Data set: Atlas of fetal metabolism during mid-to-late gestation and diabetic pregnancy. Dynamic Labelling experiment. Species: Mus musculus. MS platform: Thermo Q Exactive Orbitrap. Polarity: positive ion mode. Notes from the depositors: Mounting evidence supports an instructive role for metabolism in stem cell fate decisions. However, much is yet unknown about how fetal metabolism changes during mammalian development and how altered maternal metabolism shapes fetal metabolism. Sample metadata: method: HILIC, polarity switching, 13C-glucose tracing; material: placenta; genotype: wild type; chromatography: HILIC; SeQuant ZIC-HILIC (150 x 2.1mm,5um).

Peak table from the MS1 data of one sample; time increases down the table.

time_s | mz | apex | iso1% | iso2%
414 | 200.8933 | 1.8e4 | - | -
414 | 130.0861 | 1.6e4 | - | -
414 | 252.0548 | 1.4e4 | - | -
414 | 122.0963 | 1.1e4 | - | -
417 | 216.8673 | 7.6e4 | - | -
417 | 138.9192 | 4.2e4 | - | -
417 | 316.7845 | 3.3e4 | - | -
417 | 112.0230 | 2.7e4 | - | -
417 | 186.1232 | 1.9e4 | - | -
420 | 314.7863 | 7.8e4 | - | -
420 | 346.0453 | 7.1e4 | - | -
420 | 351.0676 | 4.1e4 | - | -
420 | 112.1085 | 2.1e4 | - | -
423 | 98.9835 | 4.2e4 | - | -
423 | 262.1020 | 3.9e4 | - | -
423 | 283.1090 | 3.8e4 | - | -
423 | 276.8306 | 2.7e4 | - | -
423 | 361.0859 | 2.7e4 | - | -
423 | 399.8387 | 2.2e4 | - | -
426 | 225.9696 | 8.1e4 | - | -
426 | 317.8933 | 7.3e4 | - | -
426 | 263.9254 | 7.1e4 | - | -
426 | 301.9194 | 6.1e4 | - | -
426 | 515.2107 | 6.0e4 | - | -
426 | 231.1444 | 5.0e4 | - | -
426 | 940.9812 | 4.1e4 | - | -
426 | 71.0726 | 4.0e4 | - | -
426 | 300.8107 | 3.3e4 | - | -
426 | 232.9196 | 3.2e4 | - | -
429 | 87.0790 | 8.3e4 | - | -
429 | 136.0476 | 7.3e4 | - | -
429 | 72.0556 | 6.6e4 | - | -
429 | 152.0215 | 6.5e4 | - | -
429 | 940.7829 | 6.0e4 | - | -
429 | 487.1964 | 5.5e4 | - | -
429 | 370.7526 | 2.7e4 | - | -
429 | 400.0380 | 2.2e4 | - | -
432 | 298.8124 | 7.8e4 | - | -
432 | 343.9622 | 4.6e4 | - | -
432 | 180.8712 | 4.6e4 | - | -
432 | 249.1073 | 3.8e4 | - | -
432 | 234.8391 | 3.7e4 | - | -
432 | 130.1590 | 3.4e4 | - | -
432 | 225.1227 | 2.4e4 | - | -
435 | 231.0929 | 7.0e4 | - | -
435 | 132.0978 | 6.7e4 | - | -
435 | 224.0611 | 6.4e4 | - | -
435 | 164.9878 | 5.6e4 | - | -
435 | 471.1022 | 5.5e4 | - | -
435 | 210.8930 | 4.9e4 | - | -
435 | 354.7786 | 3.5e4 | - | -
435 | 308.0042 | 2.7e4 | - | -
438 | 177.1231 | 2.4e4 | - | -
441 | 217.1290 | 8.0e4 | - | -
441 | 189.1229 | 5.6e4 | - | -
441 | 203.0479 | 5.5e4 | - | -
441 | 231.9378 | 5.3e4 | - | -
441 | 74.0242 | 4.1e4 | - | -
441 | 287.0090 | 3.9e4 | - | -
441 | 181.9612 | 3.5e4 | - | -
441 | 252.0631 | 3.5e4 | - | -
441 | 211.9543 | 3.1e4 | - | -
441 | 303.8777 | 2.8e4 | - | -
441 | 287.9041 | 2.6e4 | - | -
441 | 249.9099 | 2.4e4 | - | -
441 | 98.0603 | 2.0e4 | - | -
444 | 158.0446 | 8.1e4 | - | -
444 | 291.9738 | 6.6e4 | - | -
444 | 138.9192 | 5.5e4 | - | -
444 | 171.0762 | 3.1e4 | - | -
444 | 276.0000 | 3.1e4 | - | -
444 | 251.9663 | 2.8e4 | - | -
444 | 184.0465 | 2.7e4 | - | -
444 | 184.0999 | 2.6e4 | - | -
444 | 98.9844 | 2.5e4 | - | -
444 | 232.0399 | 2.4e4 | - | -
444 | 227.1133 | 2.1e4 | - | -
444 | 242.0894 | 2.0e4 | - | -
444 | 106.0863 | 1.8e4 | - | -
444 | 483.1090 | 1.6e4 | - | -
444 | 434.1190 | 1.1e4 | - | -
444 | 140.9173 | 9.5e3 | - | -
447 | 198.0521 | 5.3e4 | - | -
447 | 86.0968 | 5.1e4 | - | -
447 | 412.1116 | 3.9e4 | - | -
447 | 238.0444 | 3.5e4 | - | -
447 | 147.0892 | 2.1e4 | - | -
447 | 299.9766 | 2.1e4 | - | -
447 | 128.0817 | 2.0e4 | - | -
447 | 250.0638 | 1.8e4 | - | -
447 | 156.0418 | 1.8e4 | - | -
447 | 345.1045 | 1.5e4 | - | -
447 | 288.0056 | 1.3e4 | - | -
447 | 120.1019 | 1.1e4 | - | -
447 | 186.2213 | 1.1e4 | - | -
447 | 164.9536 | 1.1e4 | - | -
447 | 187.0004 | 9.2e3 | - | -
447 | 376.7862 | 7.4e3 | - | -
450 | 198.9223 | 6.8e4 | - | -
450 | 112.9999 | 6.5e4 | - | -
